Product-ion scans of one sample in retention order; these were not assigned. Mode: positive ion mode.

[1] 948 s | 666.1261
m/z | 409.262 | 389.249 | 447.289 | 496.325 | 621.411 | 175.127 | 505.326 | 563.370 | 467.810 | 331.209 | 409.762 | 351.229 | 380.244 | 661.437 | 467.310 | 380.744 | 367.269 | 495.333 | 117.089 | 620.401 | 583.382
rel_int | 999 | 894 | 705 | 637 | 604 | 600 | 592 | 592 | 512 | 479 | 455 | 443 | 423 | 419 | 407 | 403 | 342 | 334 | 322 | 322 | 318

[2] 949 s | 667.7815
m/z | 667.782 | 467.306 | 505.329 | 409.770 | 496.331 | 157.102 | 447.283 | 380.241 | 525.843 | 621.418 | 351.222 | 466.312 | 331.210 | 255.152 | 525.347 | 562.355 | 665.461 | 409.269 | 157.128 | 390.248 | 563.369 | 389.247 | 662.013 | 622.422 | 574.386
rel_int | 999 | 38 | 32 | 26 | 26 | 24 | 23 | 22 | 22 | 22 | 22 | 18 | 17 | 16 | 16 | 16 | 16 | 16 | 16 | 16 | 15 | 15 | 15 | 15 | 14

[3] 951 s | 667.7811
m/z | 667.780 | 438.282 | 409.260 | 331.202 | 447.287 | 467.303 | 389.251 | 496.325 | 563.367 | 186.127 | 505.322 | 621.413 | 117.091 | 487.319 | 525.840 | 380.245 | 525.343 | 313.194 | 496.821 | 506.329 | 603.406 | 158.122
rel_int | 999 | 32 | 28 | 24 | 23 | 22 | 22 | 20 | 19 | 19 | 19 | 18 | 17 | 17 | 16 | 15 | 14 | 13 | 13 | 13 | 13 | 13

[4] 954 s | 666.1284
m/z | 505.326 | 389.247 | 447.289 | 409.261 | 380.739 | 371.238 | 380.242 | 621.412 | 467.802 | 554.373 | 351.212 | 438.288 | 496.325 | 622.412 | 390.248 | 466.293 | 157.122 | 157.101 | 117.090 | 429.276 | 663.070 | 563.371 | 438.781 | 409.761 | 467.301 | 564.377 | 313.194 | 525.838 | 506.339
rel_int | 999 | 908 | 825 | 793 | 639 | 630 | 606 | 596 | 574 | 553 | 542 | 537 | 537 | 532 | 497 | 481 | 446 | 443 | 441 | 422 | 417 | 414 | 411 | 398 | 398 | 395 | 374 | 366 | 361

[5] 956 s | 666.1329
m/z | 621.411 | 389.250 | 380.248 | 563.373 | 438.283 | 496.829 | 525.346 | 409.262 | 447.288 | 467.308 | 186.122 | 429.274 | 467.810 | 438.789 | 622.410 | 409.765 | 331.208 | 496.325 | 351.218 | 506.327 | 497.326 | 175.129 | 505.329 | 117.089 | 233.170 | 525.847 | 313.193 | 448.291
rel_int | 999 | 969 | 915 | 870 | 842 | 788 | 743 | 651 | 634 | 625 | 621 | 604 | 518 | 492 | 477 | 458 | 451 | 428 | 412 | 410 | 406 | 342 | 342 | 337 | 333 | 322 | 320 | 311

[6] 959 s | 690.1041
m/z | 667.784 | 667.444 | 668.119 | 668.457 | 668.788 | 686.785 | 663.492 | 687.117 | 647.437 | 687.462 | 632.983 | 668.331 | 669.115 | 666.424 | 667.243 | 688.091 | 667.364 | 667.607 | 203.089 | 668.212 | 667.899 | 427.215 | 488.307 | 667.323 | 666.742 | 667.127 | 667.708 | 687.212 | 431.362 | 622.733 | 642.777 | 669.708 | 670.109 | 647.720 | 688.441 | 496.812
rel_int | 999 | 840 | 685 | 389 | 125 | 116 | 96 | 95 | 85 | 84 | 78 | 78 | 78 | 77 | 76 | 76 | 73 | 73 | 71 | 68 | 67 | 65 | 65 | 65 | 62 | 62 | 62 | 60 | 58 | 57 | 57 | 57 | 57 | 56 | 56 | 55

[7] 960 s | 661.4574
m/z | 447.289 | 438.284 | 380.239 | 409.261 | 467.305 | 389.249 | 438.787 | 175.130 | 380.740 | 466.302 | 409.767 | 496.820 | 351.222 | 525.346 | 215.144 | 157.124 | 583.385 | 496.329 | 371.235 | 505.326 | 313.196 | 186.121 | 342.215 | 545.864 | 495.315 | 117.089 | 233.174 | 506.325 | 563.365 | 400.260 | 408.255 | 621.407 | 244.158 | 554.865 | 554.370 | 351.720
rel_int | 999 | 786 | 718 | 711 | 684 | 673 | 644 | 629 | 622 | 618 | 609 | 605 | 598 | 552 | 540 | 536 | 532 | 509 | 474 | 443 | 419 | 414 | 412 | 412 | 410 | 401 | 377 | 354 | 339 | 334 | 332 | 317 | 286 | 286 | 284 | 281

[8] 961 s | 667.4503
m/z | 667.450 | 389.248 | 447.288 | 409.263 | 505.330 | 621.411 | 380.242 | 496.327 | 438.281 | 467.306 | 563.370 | 409.771 | 554.366 | 438.784 | 313.197 | 467.807 | 186.120 | 525.351 | 526.347 | 525.853 | 351.223 | 233.173 | 496.830
rel_int | 999 | 27 | 24 | 23 | 19 | 18 | 17 | 17 | 16 | 15 | 14 | 12 | 11 | 10 | 10 | 10 | 10 | 10 | 9 | 9 | 8 | 8 | 7

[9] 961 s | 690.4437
m/z | 667.783 | 667.450 | 668.117 | 668.457 | 654.212 | 667.875 | 664.277 | 688.103 | 267.166 | 688.693 | 654.884 | 685.765 | 669.490 | 674.769 | 687.786 | 688.763 | 663.780 | 688.451 | 670.475 | 351.225 | 634.084 | 667.580 | 668.792 | 668.898 | 662.531 | 673.081 | 687.446 | 409.253 | 561.364 | 583.366 | 625.325 | 687.901 | 531.554 | 665.522 | 686.805 | 505.279
rel_int | 999 | 834 | 519 | 400 | 95 | 85 | 77 | 76 | 73 | 72 | 71 | 67 | 64 | 64 | 64 | 62 | 61 | 61 | 60 | 58 | 58 | 58 | 54 | 52 | 51 | 51 | 51 | 50 | 50 | 49 | 49 | 49 | 48 | 47 | 47 | 46

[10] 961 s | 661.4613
m/z | 409.262 | 438.287 | 389.249 | 447.289 | 380.741 | 351.226 | 496.323 | 342.213 | 467.305 | 525.344 | 496.829 | 117.089 | 621.409 | 505.336 | 467.810 | 379.234 | 448.295 | 322.201 | 409.769 | 487.319 | 390.256 | 186.122 | 371.236 | 331.207 | 380.244 | 564.373 | 381.247 | 545.357 | 583.405 | 291.212 | 438.783 | 554.871 | 175.135 | 233.176 | 525.847 | 554.361
rel_int | 999 | 925 | 767 | 589 | 518 | 424 | 421 | 395 | 383 | 378 | 367 | 351 | 320 | 318 | 292 | 283 | 278 | 272 | 272 | 268 | 264 | 256 | 251 | 250 | 250 | 240 | 232 | 232 | 231 | 222 | 222 | 222 | 218 | 215 | 215 | 215

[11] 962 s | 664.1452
m/z | 389.249 | 467.307 | 447.290 | 380.241 | 409.263 | 438.284 | 505.336 | 186.122 | 563.371 | 496.328 | 467.804 | 438.787 | 621.414 | 380.741 | 390.250 | 313.196 | 351.225 | 554.864 | 496.828 | 371.231 | 487.321 | 429.279 | 409.769 | 410.270 | 351.727 | 175.130 | 525.341 | 331.209 | 583.895 | 506.337 | 495.321 | 554.366 | 622.413
rel_int | 999 | 957 | 843 | 728 | 723 | 690 | 688 | 584 | 582 | 527 | 513 | 496 | 456 | 453 | 434 | 407 | 407 | 407 | 383 | 379 | 377 | 376 | 360 | 357 | 350 | 324 | 316 | 312 | 311 | 297 | 295 | 281 | 271

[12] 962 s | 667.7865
m/z | 667.786 | 380.241 | 447.292 | 621.410 | 505.331 | 409.265 | 496.328 | 563.375 | 331.211 | 389.249 | 438.286 | 371.242 | 525.351 | 467.303 | 438.782 | 313.203 | 554.372 | 186.124 | 487.318 | 622.413 | 409.770 | 175.133 | 467.807 | 495.328 | 466.298 | 448.298 | 314.194 | 439.287 | 496.826 | 342.221 | 215.142 | 503.310
rel_int | 999 | 21 | 20 | 20 | 19 | 18 | 18 | 17 | 16 | 14 | 14 | 14 | 13 | 11 | 11 | 10 | 10 | 10 | 9 | 8 | 8 | 7 | 7 | 7 | 7 | 7 | 7 | 7 | 7 | 7 | 6 | 6

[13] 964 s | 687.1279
m/z | 667.450 | 667.787 | 687.129 | 668.120 | 668.447 | 668.781 | 639.036 | 447.284 | 467.313 | 574.449 | 667.556 | 679.437 | 176.138 | 244.177 | 380.752 | 662.155 | 389.237 | 575.416 | 667.382 | 603.415 | 681.806 | 228.813 | 437.272 | 677.847 | 679.478 | 632.496 | 613.405 | 642.770 | 667.264 | 682.845 | 568.869 | 611.413 | 665.596 | 409.249 | 351.215 | 371.240
rel_int | 999 | 591 | 367 | 222 | 137 | 119 | 95 | 91 | 91 | 91 | 90 | 88 | 87 | 82 | 82 | 80 | 79 | 79 | 79 | 75 | 75 | 74 | 74 | 74 | 74 | 72 | 71 | 71 | 71 | 70 | 69 | 68 | 68 | 67 | 66 | 66

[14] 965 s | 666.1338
m/z | 447.290 | 563.374 | 409.265 | 389.250 | 621.413 | 438.289 | 467.307 | 505.331 | 496.829 | 438.789 | 380.244 | 496.331 | 175.132 | 525.349 | 313.194 | 467.809 | 380.747 | 331.207 | 117.091 | 186.122 | 429.278 | 554.368 | 448.292 | 583.383 | 157.100 | 506.336 | 622.421 | 215.142 | 255.152
rel_int | 999 | 767 | 742 | 643 | 630 | 623 | 537 | 508 | 452 | 450 | 442 | 395 | 379 | 360 | 347 | 335 | 314 | 305 | 283 | 278 | 276 | 263 | 253 | 252 | 244 | 244 | 240 | 239 | 239

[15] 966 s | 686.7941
m/z | 667.785 | 667.449 | 686.796 | 668.122 | 438.274 | 313.199 | 684.438 | 525.337 | 371.253 | 445.272 | 293.178 | 447.271 | 668.448 | 663.106 | 667.879 | 663.153 | 683.330 | 379.737 | 662.405 | 668.235 | 408.290 | 667.933 | 564.360 | 661.454 | 179.084 | 321.219 | 380.245 | 462.101
rel_int | 999 | 838 | 827 | 445 | 110 | 105 | 103 | 94 | 92 | 90 | 88 | 87 | 85 | 84 | 82 | 71 | 71 | 68 | 68 | 67 | 66 | 66 | 64 | 64 | 63 | 62 | 61 | 61

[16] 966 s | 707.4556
m/z | 707.460 | 667.797 | 121.026 | 661.456 | 686.106 | 668.116 | 687.458 | 661.802 | 429.323 | 498.286 | 688.149 | 179.069 | 686.797 | 612.417 | 362.885 | 704.719 | 174.940 | 331.188 | 390.253 | 196.145 | 460.257 | 527.323 | 466.293 | 179.094 | 498.816 | 686.850 | 333.704 | 409.758 | 215.121 | 687.161 | 662.441 | 668.466 | 687.843
rel_int | 999 | 389 | 246 | 191 | 158 | 151 | 140 | 121 | 117 | 108 | 105 | 104 | 101 | 99 | 97 | 97 | 96 | 96 | 96 | 94 | 94 | 94 | 93 | 92 | 92 | 92 | 90 | 90 | 85 | 85 | 83 | 83 | 83

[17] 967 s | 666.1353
m/z | 447.293 | 438.286 | 563.377 | 467.306 | 389.250 | 505.335 | 621.416 | 380.745 | 409.263 | 438.788 | 409.768 | 467.811 | 380.244 | 496.827 | 525.347 | 313.195 | 622.421 | 496.329 | 117.089 | 525.849 | 583.393 | 429.287 | 342.217 | 331.206 | 506.335
rel_int | 999 | 979 | 707 | 704 | 672 | 604 | 602 | 536 | 514 | 494 | 492 | 490 | 480 | 440 | 410 | 409 | 393 | 387 | 360 | 334 | 330 | 329 | 326 | 322 | 304

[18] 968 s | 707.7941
m/z | 707.793 | 686.802 | 687.477 | 662.124 | 661.793 | 687.129 | 179.068 | 667.778 | 121.025 | 555.327 | 686.451 | 467.305 | 469.286 | 439.149 | 667.445 | 440.241 | 700.508 | 597.754 | 687.391 | 702.110 | 233.084 | 687.524 | 688.488 | 226.951 | 157.100 | 532.332 | 673.864 | 687.802 | 695.359 | 686.112
rel_int | 999 | 160 | 115 | 86 | 80 | 75 | 71 | 71 | 66 | 60 | 59 | 54 | 50 | 50 | 49 | 48 | 41 | 41 | 40 | 39 | 38 | 38 | 38 | 37 | 37 | 36 | 36 | 36 | 36 | 35

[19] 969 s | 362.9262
m/z | 158.964 | 226.951 | 90.978 | 159.972 | 294.992 | 308.939 | 91.042 | 167.995 | 269.307 | 143.080 | 155.069 | 203.113 | 334.145 | 119.082 | 254.165 | 265.077 | 259.286 | 269.095 | 347.175 | 361.164 | 361.305 | 176.973 | 319.271 | 148.077 | 201.098 | 281.968 | 297.174 | 240.231 | 360.354 | 158.989 | 227.280 | 177.010 | 169.991 | 239.108 | 112.075 | 361.256
rel_int | 999 | 510 | 157 | 122 | 93 | 93 | 92 | 92 | 92 | 90 | 90 | 90 | 89 | 87 | 87 | 87 | 86 | 86 | 86 | 86 | 86 | 84 | 81 | 78 | 78 | 78 | 78 | 76 | 75 | 73 | 72 | 70 | 69 | 69 | 67 | 67

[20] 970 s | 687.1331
m/z | 667.787 | 667.455 | 687.133 | 668.122 | 668.454 | 668.796 | 226.949 | 667.902 | 667.979 | 668.360 | 216.920 | 496.323 | 467.307 | 380.247 | 667.333 | 667.690 | 603.415 | 158.976 | 685.445 | 685.349 | 666.203
rel_int | 999 | 935 | 804 | 496 | 121 | 55 | 45 | 38 | 38 | 38 | 37 | 35 | 34 | 30 | 28 | 23 | 22 | 22 | 21 | 21 | 20

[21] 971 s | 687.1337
m/z | 667.451 | 687.134 | 667.790 | 668.119 | 668.456 | 226.955 | 467.317 | 679.459 | 389.254 | 458.296 | 438.287 | 505.346 | 380.249 | 294.939 | 409.270 | 447.291 | 668.786 | 574.394 | 233.174 | 669.507 | 680.464 | 563.374 | 667.978 | 200.952 | 554.362 | 351.729 | 466.308 | 158.962 | 524.337 | 437.276 | 670.465 | 314.195 | 351.229 | 342.210 | 313.197 | 409.773
rel_int | 999 | 783 | 720 | 544 | 178 | 53 | 46 | 46 | 40 | 38 | 35 | 33 | 33 | 32 | 32 | 32 | 32 | 31 | 31 | 29 | 28 | 27 | 27 | 26 | 26 | 25 | 25 | 25 | 24 | 24 | 24 | 23 | 23 | 23 | 22 | 21

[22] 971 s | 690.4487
m/z | 667.787 | 667.452 | 668.121 | 687.470 | 668.457 | 687.134 | 686.799 | 687.803 | 688.137 | 668.790 | 226.952 | 669.118 | 158.963 | 688.469 | 352.895 | 216.924 | 688.801 | 667.985 | 667.865 | 686.734 | 667.659 | 669.495 | 667.948 | 667.105 | 667.577 | 669.300 | 668.300 | 668.387
rel_int | 999 | 804 | 778 | 391 | 319 | 243 | 215 | 178 | 112 | 110 | 100 | 55 | 51 | 44 | 38 | 34 | 31 | 29 | 28 | 27 | 25 | 24 | 24 | 22 | 22 | 21 | 21 | 20

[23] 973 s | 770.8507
m/z | 226.951 | 362.927 | 158.964 | 430.914 | 294.944 | 227.956 | 228.956 | 363.932 | 566.889 | 437.185 | 140.041
rel_int | 999 | 255 | 235 | 123 | 80 | 68 | 36 | 29 | 27 | 22 | 20

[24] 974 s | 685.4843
m/z | 438.289 | 621.414 | 563.380 | 389.247 | 505.333 | 409.262 | 679.455 | 496.324 | 117.092 | 467.314 | 496.834 | 447.294 | 233.177 | 507.341 | 226.955 | 313.202 | 467.820 | 445.278 | 206.141 | 108.085 | 439.279 | 410.291 | 175.135 | 186.119 | 273.187 | 554.862 | 506.326 | 516.864 | 525.869 | 611.392 | 632.429 | 176.136 | 206.122 | 621.476 | 380.248 | 554.368
rel_int | 999 | 979 | 899 | 880 | 809 | 790 | 777 | 696 | 690 | 660 | 612 | 590 | 525 | 519 | 496 | 490 | 464 | 451 | 445 | 406 | 406 | 403 | 396 | 374 | 364 | 358 | 348 | 345 | 342 | 342 | 342 | 335 | 326 | 326 | 319 | 319

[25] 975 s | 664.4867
m/z | 505.330 | 447.292 | 175.133 | 438.286 | 380.247 | 389.253 | 496.328 | 621.418 | 117.090 | 467.309 | 554.369 | 313.197 | 525.360 | 448.293 | 503.311 | 563.375 | 506.345 | 409.272 | 438.787 | 115.074 | 322.199 | 390.252 | 186.121 | 583.411 | 622.418 | 215.144 | 641.935 | 525.850 | 157.120 | 391.248 | 626.843 | 409.773 | 546.370 | 564.383 | 487.326 | 496.830
rel_int | 999 | 979 | 675 | 664 | 658 | 595 | 584 | 576 | 569 | 494 | 494 | 460 | 447 | 415 | 404 | 404 | 395 | 391 | 391 | 374 | 363 | 346 | 318 | 309 | 286 | 275 | 273 | 260 | 249 | 249 | 249 | 245 | 245 | 245 | 243 | 241

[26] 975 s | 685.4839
m/z | 117.092 | 244.164 | 679.463 | 621.418 | 447.296 | 313.202 | 438.790 | 554.383 | 233.172 | 525.353 | 380.248 | 389.259 | 525.858 | 175.127 | 448.294 | 467.806 | 622.413 | 197.115 | 409.268 | 466.792 | 505.329 | 506.342 | 438.288 | 458.301 | 273.186 | 563.375 | 467.305 | 545.362 | 622.450 | 390.261 | 429.284 | 503.322 | 115.074 | 561.351 | 380.752 | 487.317
rel_int | 999 | 999 | 981 | 941 | 883 | 821 | 750 | 746 | 684 | 666 | 661 | 653 | 617 | 577 | 568 | 519 | 519 | 511 | 502 | 488 | 475 | 471 | 466 | 453 | 444 | 444 | 440 | 422 | 422 | 413 | 413 | 413 | 395 | 395 | 386 | 386

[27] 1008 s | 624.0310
m/z | 622.028 | 540.005 | 393.969 | 477.992 | 558.015 | 455.984 | 415.971 | 475.994 | 331.956 | 624.036 | 622.115 | 541.003 | 290.927
rel_int | 999 | 143 | 58 | 49 | 38 | 34 | 33 | 32 | 27 | 23 | 22 | 22 | 21

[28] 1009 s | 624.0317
m/z | 622.030 | 540.005 | 477.989 | 558.016 | 393.968 | 475.995 | 413.975 | 415.971 | 455.986 | 331.953 | 624.026 | 311.947
rel_int | 999 | 160 | 92 | 68 | 41 | 35 | 31 | 29 | 27 | 25 | 23 | 20

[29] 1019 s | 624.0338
m/z | 622.030 | 540.006 | 477.990 | 558.015 | 413.975 | 393.973 | 541.006 | 624.030 | 331.956 | 475.991 | 455.986
rel_int | 999 | 146 | 58 | 55 | 46 | 38 | 31 | 31 | 30 | 26 | 25

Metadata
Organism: Homo sapiens
Acquired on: maXis
Study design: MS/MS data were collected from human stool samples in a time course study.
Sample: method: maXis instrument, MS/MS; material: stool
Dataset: Human Stool Study from Human Stool
MassIVE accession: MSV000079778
